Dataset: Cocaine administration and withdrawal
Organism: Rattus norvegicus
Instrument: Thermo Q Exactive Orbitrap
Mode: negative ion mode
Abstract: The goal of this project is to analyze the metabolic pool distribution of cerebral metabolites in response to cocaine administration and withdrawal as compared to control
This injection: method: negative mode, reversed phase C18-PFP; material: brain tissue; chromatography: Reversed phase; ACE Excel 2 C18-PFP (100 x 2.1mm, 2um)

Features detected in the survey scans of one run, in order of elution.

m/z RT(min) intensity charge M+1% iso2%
919.9 5.53 8.0e3 - - -
604.3 5.53 7.8e3 - - -
435.4 5.53 6.4e3 - - -
389.3 5.53 6.3e3 - - -
975.4 5.53 5.8e3 - - -
957.3 5.54 2.6e4 - - -
945.3 5.54 1.5e4 1 60 24
758.9 5.54 9.0e3 - - -
821.9 5.54 8.5e3 - - -
397.3 5.54 7.8e3 - - -
555.5 5.54 7.6e3 - - -
881.0 5.54 6.8e3 - - -
937.3 5.54 6.8e3 - - -
509.7 5.54 6.5e3 - - -
691.4 5.55 1.2e4 1 66 -
405.4 5.55 8.2e3 - - -
987.0 5.55 7.0e3 - - -
740.6 5.55 6.7e3 - - -
694.5 5.55 6.4e3 - - -
801.9 5.55 5.4e3 - - -
835.7 5.55 2.2e4 - - -
433.3 5.55 1.4e4 - - -
927.9 5.55 1.4e4 - - -
992.2 5.55 1.3e4 - - -
973.6 5.55 1.3e4 - - -
933.8 5.55 1.2e4 - - -
922.2 5.55 8.4e3 - - -
976.5 5.55 6.8e3 - - -
598.0 5.55 6.6e3 - - -
392.8 5.56 2.3e4 - - -
394.3 5.56 2.2e4 - - -
979.3 5.56 2.2e4 - - -
932.9 5.56 1.1e4 - - -
938.7 5.56 1.0e4 - - -
498.9 5.56 9.0e3 - - -
773.8 5.56 7.2e3 - - -
625.1 5.56 6.6e3 - - -
856.5 5.57 2.0e4 - - -
184.1 5.57 1.9e4 - - -
943.3 5.57 1.2e4 - - -
